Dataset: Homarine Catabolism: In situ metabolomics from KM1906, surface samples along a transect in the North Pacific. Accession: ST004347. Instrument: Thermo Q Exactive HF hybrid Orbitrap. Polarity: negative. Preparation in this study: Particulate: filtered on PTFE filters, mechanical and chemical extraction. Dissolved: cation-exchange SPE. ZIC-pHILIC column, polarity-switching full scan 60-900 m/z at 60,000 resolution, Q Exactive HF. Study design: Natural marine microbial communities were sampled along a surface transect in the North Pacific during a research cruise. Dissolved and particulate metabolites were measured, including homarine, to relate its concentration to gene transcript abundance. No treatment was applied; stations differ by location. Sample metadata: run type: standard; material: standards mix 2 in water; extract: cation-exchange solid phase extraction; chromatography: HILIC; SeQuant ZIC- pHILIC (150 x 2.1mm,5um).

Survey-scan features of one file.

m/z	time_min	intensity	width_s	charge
114.935	6.24	9.3e5	9	-
115.075	6.27	8.1e5	236	-
61.987	6.28	2.9e6	8	-
101.005	6.30	5.1e5	14	-
135.944	6.33	1.9e6	6	-
106.040	6.33	1.2e6	5	-
101.060	6.33	7.7e5	70	-
143.107	6.34	6.8e5	220	-
61.987	6.37	2.8e6	7	-
135.030	6.46	3.4e6	31	1
106.040	6.51	2.2e6	5	-
106.040	6.61	2.2e6	4	-
83.024	6.61	9.1e5	4	-
109.040	6.61	5.5e5	4	-
101.060	6.67	7.4e5	41	-
61.987	6.74	2.5e6	4	-
114.935	6.74	9.4e5	232	-
87.044	6.74	9.0e5	209	-
329.050	6.74	7.4e5	31	-
172.007	6.75	3.5e6	21	1
61.987	6.80	2.4e6	11	-
418.103	6.81	1.6e6	25	1
124.990	6.82	1.8e7	26	1
328.046	6.82	6.6e6	32	-
79.956	6.82	4.5e5	24	-
106.040	6.91	2.1e6	5	-
83.024	6.91	1.1e6	4	-
109.040	6.91	4.8e5	4	-
107.035	6.91	4.7e5	6	-
104.042	6.99	2.8e6	26	-
106.040	7.10	1.6e6	4	-
83.024	7.10	6.0e5	5	-
61.987	7.12	2.6e6	11	-
214.080	7.12	4.6e5	164	-
110.035	7.12	4.6e5	26	-
85.028	7.13	2.9e6	26	-
93.033	7.13	2.0e6	22	-
103.039	7.14	6.4e7	25	-
105.043	7.14	5.3e5	21	-
137.023	7.16	4.9e6	23	-
106.040	7.19	1.4e6	4	-
61.987	7.21	2.7e6	14	-
76.969	7.21	1.0e6	56	-
101.060	7.22	6.7e5	13	-
89.023	7.25	1.2e6	13	-
102.027	7.27	1.0e6	21	-
116.927	7.27	9.9e5	7	-
83.024	7.28	4.9e5	5	-
101.060	7.36	6.8e5	9	-
73.028	7.37	7.8e5	125	1
292.104	7.39	4.1e6	28	1
89.023	7.45	1.4e6	28	1
166.054	7.46	1.5e6	581	-
372.030	7.52	5.5e5	10	1
80.916	7.57	2.8e6	22	-
169.849	7.57	5.0e5	27	-
78.918	7.59	2.4e6	23	-
135.944	7.60	1.1e6	34	-
268.077	7.69	6.0e5	22	-
61.987	7.72	2.4e6	12	-
267.074	7.74	5.0e6	23	-
135.030	7.74	8.3e5	22	1
103.039	7.77	7.8e5	44	-
80.964	7.83	7.3e5	171	-
115.075	7.83	6.1e5	117	-
101.060	7.84	7.0e5	18	-
61.987	7.86	2.6e6	5	-
106.040	7.89	2.1e6	4	1
83.024	7.89	5.6e5	4	-
107.035	7.89	4.9e5	4	-
137.035	7.93	6.2e6	19	-
138.022	7.95	8.7e6	17	1
93.045	7.95	4.0e6	19	1
61.987	7.95	2.8e6	9	-
106.040	8.16	2.0e6	6	-
155.001	8.17	2.3e7	22	1
76.969	8.19	1.0e6	22	-
109.040	8.19	4.9e5	12	-
242.078	8.23	4.6e6	21	1
376.092	8.25	1.0e6	18	1
146.081	8.26	1.1e6	23	-
135.944	8.26	9.7e5	14	-
83.024	8.26	5.9e5	4	-
107.035	8.26	5.7e5	4	-
129.091	8.35	6.2e5	225	1
76.969	8.38	1.1e6	20	-
106.040	8.40	1.0e6	4	-
150.041	8.43	1.8e6	20	1
135.944	8.43	9.1e5	44	-
283.079	8.43	8.7e5	93	-
87.044	8.50	6.8e5	131	-
61.987	8.52	2.3e6	21	-
182.012	8.55	9.8e5	19	1
256.059	8.56	1.2e6	20	1
106.040	8.58	2.9e6	4	1
83.024	8.58	7.7e5	4	-
107.035	8.58	7.3e5	4	-
109.040	8.58	6.3e5	4	-
132.056	8.58	4.8e5	4	-
91.029	8.58	4.5e5	4	-
